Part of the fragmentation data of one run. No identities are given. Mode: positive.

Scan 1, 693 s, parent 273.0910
big peaks [above 25% of base peak]: [273.091]
small peaks [below 5%]: [255.175, 149.060, 135.081, 116.968, 217.120, 244.284, 199.118, 187.977, 114.109, 165.016, 255.142, 233.949, 171.976, 166.085]

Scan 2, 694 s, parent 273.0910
big peaks [above 25% of base peak]: [255.133, 245.250, 215.146, 149.033, 217.202, 151.117, 203.146]
mid-size peaks [5-25%]: [231.172, 241.171, 189.027, 227.044, 177.088, 256.104, 97.078, 201.165, 163.036, 196.107, 187.172, 199.123, 171.017, 238.168, 229.154]

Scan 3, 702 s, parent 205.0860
big peaks [above 25% of base peak]: [187.145, 135.181, 149.122, 163.143]
mid-size peaks [5-25%]: [121.161, 187.797, 83.086, 177.223, 159.950, 109.085, 57.073, 145.048]

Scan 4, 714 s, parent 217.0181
big peaks [above 25% of base peak]: [199.100, 95.112, 173.109, 155.009, 157.084]
mid-size peaks [5-25%]: [189.214, 158.054, 175.085, 175.937, 161.174, 135.170, 115.072, 133.108, 215.019, 111.026, 159.139]

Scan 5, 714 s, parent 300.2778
big peaks [above 25% of base peak]: [140.144, 300.273, 263.733]
mid-size peaks [5-25%]: [264.234, 141.147, 107.887]
small peaks [below 5%]: [234.792, 186.183, 109.138]

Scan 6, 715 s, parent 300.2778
big peaks [above 25% of base peak]: [140.078, 283.306, 282.332, 263.710]
mid-size peaks [5-25%]: [245.172, 141.127, 265.306, 254.157, 241.207, 179.161, 242.234, 212.007, 240.200, 137.121, 243.155, 260.176]
small peaks [below 5%]: [169.983]

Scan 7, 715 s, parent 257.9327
big peaks [above 25% of base peak]: [257.933, 110.122, 109.903, 139.040, 207.834]

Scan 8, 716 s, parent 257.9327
big peaks [above 25% of base peak]: [240.196, 241.121, 202.245, 201.060, 179.206, 183.161, 215.112, 121.021]
mid-size peaks [5-25%]: [203.186, 230.215, 188.170, 229.149, 170.077, 182.161, 187.180, 208.263, 196.139, 109.076, 72.036, 205.141, 138.001, 151.021]

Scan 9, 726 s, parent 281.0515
big peaks [above 25% of base peak]: [263.241, 264.242, 245.247]
mid-size peaks [5-25%]: [221.190, 225.208, 246.304, 123.073, 205.204, 141.005, 223.240]
small peaks [below 5%]: [235.241, 165.213, 179.177]

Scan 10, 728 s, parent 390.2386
big peaks [above 25% of base peak]: [306.218]
mid-size peaks [5-25%]: [307.187]
small peaks [below 5%]: [223.091, 362.329]

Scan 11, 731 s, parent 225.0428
big peaks [above 25% of base peak]: [207.065, 179.119, 123.046, 208.954]
mid-size peaks [5-25%]: [151.062, 137.105, 104.984, 127.095, 207.874, 109.093, 189.134, 183.039, 210.925, 84.984, 195.100, 146.938, 167.064, 169.186, 125.134, 181.196, 155.108]
small peaks [below 5%]: [129.073]

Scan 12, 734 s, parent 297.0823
big peaks [above 25% of base peak]: [279.152]
mid-size peaks [5-25%]: [280.293, 261.255, 134.963, 281.114, 112.894, 251.244, 255.011, 127.053, 237.060, 233.091, 167.089, 219.102]
small peaks [below 5%]: [195.163, 207.213, 140.070, 223.152, 181.116]

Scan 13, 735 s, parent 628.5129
big peaks [above 25% of base peak]: [516.444, 489.405]
mid-size peaks [5-25%]: [517.477, 611.439, 474.493, 490.436, 515.528, 140.112]
small peaks [below 5%]: [527.380]

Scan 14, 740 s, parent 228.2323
big peaks [above 25% of base peak]: [210.214, 128.058, 211.143]
mid-size peaks [5-25%]: [186.122, 167.965, 170.111, 193.120, 126.138, 196.142, 185.096, 201.208, 200.196, 169.117, 135.929, 102.075, 129.948, 114.152, 101.078, 155.156, 140.103, 158.098, 69.053]

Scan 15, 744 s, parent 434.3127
big peaks [above 25% of base peak]: [323.008, 376.350, 416.310, 417.387, 320.902, 324.968, 349.081, 171.156]
mid-size peaks [5-25%]: [185.135, 350.095, 390.368, 389.331, 210.942, 373.364, 377.269, 322.204, 402.359, 379.114, 357.162, 217.085, 294.247, 324.033]

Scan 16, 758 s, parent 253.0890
big peaks [above 25% of base peak]: [235.240, 211.074, 193.040]
mid-size peaks [5-25%]: [195.054, 217.239, 236.292, 177.113, 129.006, 83.044, 169.161, 115.099, 139.125, 147.074, 59.029]
small peaks [below 5%]: [99.132, 107.130, 197.153]

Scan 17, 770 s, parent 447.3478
big peaks [above 25% of base peak]: [390.253, 431.900, 430.378]
mid-size peaks [5-25%]: [388.059, 290.118, 141.132, 439.905, 340.269, 376.285, 307.048]
small peaks [below 5%]: [363.005, 288.951, 391.154, 364.208, 347.082]

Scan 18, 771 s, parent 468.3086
big peaks [above 25% of base peak]: [183.989, 450.340]
mid-size peaks [5-25%]: [451.346]

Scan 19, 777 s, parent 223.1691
big peaks [above 25% of base peak]: [223.171]
mid-size peaks [5-25%]: [164.958]
small peaks [below 5%]: [139.076, 207.033, 205.122, 205.195, 167.097, 148.084, 164.920, 145.065, 95.085, 182.969]

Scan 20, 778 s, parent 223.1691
big peaks [above 25% of base peak]: [205.068]
mid-size peaks [5-25%]: [139.041, 207.063, 177.146, 205.995, 165.008, 125.140, 208.895, 149.051, 187.069, 137.104, 163.148, 123.041, 151.062]
small peaks [below 5%]: [121.057]

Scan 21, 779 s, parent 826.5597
big peaks [above 25% of base peak]: [627.588, 725.592]
mid-size peaks [5-25%]: [222.000, 605.690, 641.670, 739.646, 728.766]
small peaks [below 5%]: [441.184, 726.862]

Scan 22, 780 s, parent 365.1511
big peaks [above 25% of base peak]: [347.377, 307.268]
mid-size peaks [5-25%]: [348.263, 329.399, 305.177, 319.309, 265.109, 291.343, 243.146, 149.124, 185.068, 293.242, 239.266, 273.265, 189.102, 245.131, 181.114, 197.254]
small peaks [below 5%]: [127.042, 253.126]

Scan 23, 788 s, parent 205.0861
big peaks [above 25% of base peak]: [149.036, 135.100, 187.092, 121.049, 162.940]
mid-size peaks [5-25%]: [171.109, 118.015, 163.980, 177.151, 123.983, 137.175, 83.020, 109.103, 119.044]
small peaks [below 5%]: [159.074, 80.936, 123.136, 104.115]

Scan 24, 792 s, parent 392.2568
big peaks [above 25% of base peak]: [308.197, 374.244]
mid-size peaks [5-25%]: [307.185, 207.113, 290.183, 306.181]

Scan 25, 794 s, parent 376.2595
big peaks [above 25% of base peak]: [359.275, 358.162]
mid-size peaks [5-25%]: [318.085, 341.167, 319.093, 229.157, 293.218, 275.138, 137.089, 317.160, 294.155, 302.222, 260.273, 331.240, 129.050, 187.210, 303.153, 244.170, 219.202, 333.052, 206.216, 248.156]

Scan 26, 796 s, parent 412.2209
big peaks [above 25% of base peak]: [355.151, 356.158]
mid-size peaks [5-25%]: [313.153, 412.219, 257.089, 298.079, 271.093]

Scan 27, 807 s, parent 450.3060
big peaks [above 25% of base peak]: [392.264, 432.422, 433.324, 365.020]
mid-size peaks [5-25%]: [391.404, 405.228, 385.288, 407.042, 223.214, 311.178, 415.358, 393.294, 200.001, 137.026, 414.372, 323.287, 325.086, 366.332, 220.964, 389.723, 370.328, 257.267]

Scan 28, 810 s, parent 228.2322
big peaks [above 25% of base peak]: [228.235, 210.105]
mid-size peaks [5-25%]: [211.226, 128.116, 175.148, 183.216, 198.206, 170.112, 187.184, 135.080, 149.965, 154.104, 58.005]
small peaks [below 5%]: [125.105, 129.093, 158.105, 143.070, 168.213, 212.150, 171.007, 183.867, 155.173]

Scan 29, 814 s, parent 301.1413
big peaks [above 25% of base peak]: [301.145, 283.213]
mid-size peaks [5-25%]: [243.298, 140.155, 245.160, 255.237, 179.136, 149.128, 200.995, 151.184, 284.191, 187.181, 135.073]
small peaks [below 5%]: [227.260, 231.226, 242.151, 259.191, 175.084, 240.284, 265.334, 171.172, 260.229]

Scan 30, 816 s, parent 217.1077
big peaks [above 25% of base peak]: [173.013, 155.023, 199.150, 157.101]
mid-size peaks [5-25%]: [161.106, 111.025, 158.003, 175.088, 142.937, 119.042, 149.009]
small peaks [below 5%]: [173.888]

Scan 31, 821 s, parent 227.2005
big peaks [above 25% of base peak]: [209.137, 181.235, 191.180]
mid-size peaks [5-25%]: [169.063, 125.059, 185.213, 171.127]
small peaks [below 5%]: [210.218, 97.028]

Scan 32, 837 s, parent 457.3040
big peaks [above 25% of base peak]: [399.283]
mid-size peaks [5-25%]: [439.282, 440.264]
small peaks [below 5%]: [449.451]

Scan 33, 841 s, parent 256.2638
big peaks [above 25% of base peak]: [238.197, 239.235, 196.187]
mid-size peaks [5-25%]: [197.125, 215.100, 182.050, 201.186, 137.057, 199.193, 141.108, 187.157, 229.207, 88.097]
small peaks [below 5%]: [162.084, 71.078, 186.168, 135.143, 195.083, 69.000, 124.058]

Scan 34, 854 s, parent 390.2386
big peaks [above 25% of base peak]: [306.241]
mid-size peaks [5-25%]: [307.202, 362.284]

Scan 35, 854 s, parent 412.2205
big peaks [above 25% of base peak]: [355.150, 356.158, 412.220]
mid-size peaks [5-25%]: [313.152]

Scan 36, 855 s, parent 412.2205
big peaks [above 25% of base peak]: [356.185, 355.218]
mid-size peaks [5-25%]: [369.239, 313.249, 357.193]
small peaks [below 5%]: [394.304]

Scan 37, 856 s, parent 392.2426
big peaks [above 25% of base peak]: [392.245, 308.187, 307.185]
mid-size peaks [5-25%]: [306.181, 374.244]
small peaks [below 5%]: [309.172]

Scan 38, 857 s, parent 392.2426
big peaks [above 25% of base peak]: [374.258, 308.157]
mid-size peaks [5-25%]: [307.151, 290.125]
small peaks [below 5%]: [309.174, 306.162]

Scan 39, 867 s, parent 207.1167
big peaks [above 25% of base peak]: [128.955, 91.025, 189.112]
mid-size peaks [5-25%]: [165.047, 123.071, 136.994, 149.137, 151.028, 135.041, 161.145, 121.038]
small peaks [below 5%]: [147.048, 180.148, 179.182]

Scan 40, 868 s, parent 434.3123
big peaks [above 25% of base peak]: [323.021, 417.377, 426.106, 416.472, 348.914, 320.947, 376.319]
mid-size peaks [5-25%]: [415.839, 324.212, 296.171, 349.950, 322.226, 337.239, 394.459, 389.303, 199.175, 159.110, 215.141, 378.435, 374.063, 347.124, 100.955]

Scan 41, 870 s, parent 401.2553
big peaks [above 25% of base peak]: [199.073, 201.078, 200.076, 301.168]
mid-size peaks [5-25%]: [143.010, 101.096, 300.166, 145.014, 128.954, 383.330, 299.160, 98.984, 352.950, 342.823, 144.170, 312.071, 106.957]

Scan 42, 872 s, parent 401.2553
big peaks [above 25% of base peak]: [301.135, 300.180]
mid-size peaks [5-25%]: [299.185, 199.076, 383.416, 200.066]
small peaks [below 5%]: [201.186]

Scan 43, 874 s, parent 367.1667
big peaks [above 25% of base peak]: [349.317, 309.117]
mid-size peaks [5-25%]: [331.330, 307.207, 325.323, 340.066, 350.135, 279.187, 149.173, 245.103, 203.156, 271.096, 233.109, 255.294, 161.086, 123.025, 324.287]
small peaks [below 5%]: [283.095, 184.892, 163.067, 332.266, 180.853]

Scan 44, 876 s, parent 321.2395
big peaks [above 25% of base peak]: [303.280]
mid-size peaks [5-25%]: [285.358, 304.283, 191.185, 265.279, 179.149, 156.190, 277.303, 263.115, 109.062, 293.312, 262.223, 257.239, 280.146, 289.182, 187.072, 235.222]
small peaks [below 5%]: [261.129]

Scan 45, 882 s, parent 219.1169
big peaks [above 25% of base peak]: [90.990, 141.092]
mid-size peaks [5-25%]: [201.113, 145.181, 177.163, 135.076, 163.037, 172.216, 190.941, 161.099, 142.115, 175.186]
small peaks [below 5%]: [149.138, 178.039, 155.090]

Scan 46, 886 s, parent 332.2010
big peaks [above 25% of base peak]: [315.218, 314.155, 287.335]
mid-size peaks [5-25%]: [276.171, 149.150, 274.955, 304.294, 256.074, 246.989, 272.151, 186.953, 274.135, 248.003, 259.097, 286.297, 135.062, 255.257, 211.079, 316.133, 167.115, 183.080, 189.041]

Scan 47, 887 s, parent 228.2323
big peaks [above 25% of base peak]: [211.183, 210.158, 193.179, 151.166]
mid-size peaks [5-25%]: [172.143, 192.171, 186.092, 141.052, 170.216, 182.176, 166.169, 128.112, 175.177, 213.115, 60.007, 155.092, 137.078, 111.113, 156.132, 101.913, 133.095, 130.018]

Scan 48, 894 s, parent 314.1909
big peaks [above 25% of base peak]: [297.198, 296.182, 219.177]
mid-size peaks [5-25%]: [254.158, 229.189, 272.248, 149.125, 193.221, 255.165, 289.114, 126.075, 256.020, 273.189, 286.315, 105.999, 150.158, 199.163]
small peaks [below 5%]: [177.105, 298.284, 183.082]

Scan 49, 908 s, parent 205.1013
big peaks [above 25% of base peak]: [187.089, 202.128, 163.069, 149.121, 203.084, 200.089, 135.059]
mid-size peaks [5-25%]: [164.055, 188.019, 160.924, 189.176, 123.136, 81.057, 121.033, 109.112, 173.163, 106.900]
small peaks [below 5%]: [151.946]

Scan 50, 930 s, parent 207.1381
big peaks [above 25% of base peak]: [189.149, 129.048, 161.173, 149.132, 151.142]
mid-size peaks [5-25%]: [137.032, 91.071, 125.018, 187.053, 192.134, 84.997, 190.951, 135.170, 190.011, 123.103, 114.974, 172.069, 169.029, 165.966]
small peaks [below 5%]: [81.044]

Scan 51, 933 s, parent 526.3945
big peaks [above 25% of base peak]: [509.421, 385.282]
mid-size peaks [5-25%]: [227.146, 508.358]

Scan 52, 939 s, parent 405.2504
big peaks [above 25% of base peak]: [303.182, 291.194, 375.252]
mid-size peaks [5-25%]: [321.192, 135.067, 219.124]
small peaks [below 5%]: [220.108, 237.135]

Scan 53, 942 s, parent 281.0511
big peaks [above 25% of base peak]: [263.240, 245.193]
mid-size peaks [5-25%]: [264.293, 246.299, 123.133, 181.101, 211.233]
small peaks [below 5%]: [155.025, 169.115, 223.221, 163.182]

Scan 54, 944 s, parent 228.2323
big peaks [above 25% of base peak]: [210.177, 211.127, 193.085, 128.031]
mid-size peaks [5-25%]: [192.140, 182.152, 173.013, 175.093, 89.102, 200.169, 170.019, 155.085, 186.008, 116.092, 112.085, 136.088, 113.030, 181.173, 172.059]
small peaks [below 5%]: [159.111]

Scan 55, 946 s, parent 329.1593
big peaks [above 25% of base peak]: [273.066, 252.963, 269.168, 250.953, 311.247, 268.193, 187.049]
mid-size peaks [5-25%]: [213.170, 209.048, 217.064, 157.038, 174.925, 245.048, 312.219, 149.131, 246.977, 237.054, 185.043, 203.038, 271.167, 297.225]
small peaks [below 5%]: [207.083]

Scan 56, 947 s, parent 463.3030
big peaks [above 25% of base peak]: [463.302]
mid-size peaks [5-25%]: [128.954, 283.284, 342.332, 172.932, 258.106, 415.702, 449.002, 218.758, 224.043, 127.053]

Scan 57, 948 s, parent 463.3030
big peaks [above 25% of base peak]: [454.822, 445.382, 446.355, 405.384]
mid-size peaks [5-25%]: [404.177, 375.224, 403.247, 389.266, 421.461, 360.122, 323.129, 431.418, 434.808, 378.153]
small peaks [below 5%]: [335.290, 332.317, 300.894, 184.044, 283.304]

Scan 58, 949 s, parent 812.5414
big peaks [above 25% of base peak]: [627.568, 725.556, 207.870, 605.635]
mid-size peaks [5-25%]: [714.711]

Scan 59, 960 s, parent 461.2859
big peaks [above 25% of base peak]: [443.505, 444.384, 453.239, 289.230, 417.218, 339.357]
mid-size peaks [5-25%]: [401.433, 403.065, 375.974, 340.304, 398.261, 373.662, 405.426, 387.232, 418.076, 327.240, 141.053, 365.372, 321.801, 292.852, 99.101, 356.267]

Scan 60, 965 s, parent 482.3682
big peaks [above 25% of base peak]: [465.382]
mid-size peaks [5-25%]: [227.129, 464.365]

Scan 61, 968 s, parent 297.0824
big peaks [above 25% of base peak]: [219.123, 279.240, 281.075]
mid-size peaks [5-25%]: [181.103, 205.165, 193.130]
small peaks [below 5%]: [141.060, 261.223]

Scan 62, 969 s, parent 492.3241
big peaks [above 25% of base peak]: [475.426]
mid-size peaks [5-25%]: [474.462, 405.344, 484.141, 447.376, 432.264, 457.258, 392.843, 430.653]
small peaks [below 5%]: [387.443, 433.362]

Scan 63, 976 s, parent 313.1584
big peaks [above 25% of base peak]: [295.200, 217.059, 235.107]
mid-size peaks [5-25%]: [90.965, 257.183, 285.316, 284.348, 149.008, 296.213, 253.207]
small peaks [below 5%]: [271.135]

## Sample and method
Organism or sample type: Homo sapiens
Acquired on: LTQ Orbitrap Velos
Run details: material: Calu-3 2B4 cells; method: lipidomics, positive mode; treatment: MERS-CoV expressing RFP infection; time: 0 hours
Study: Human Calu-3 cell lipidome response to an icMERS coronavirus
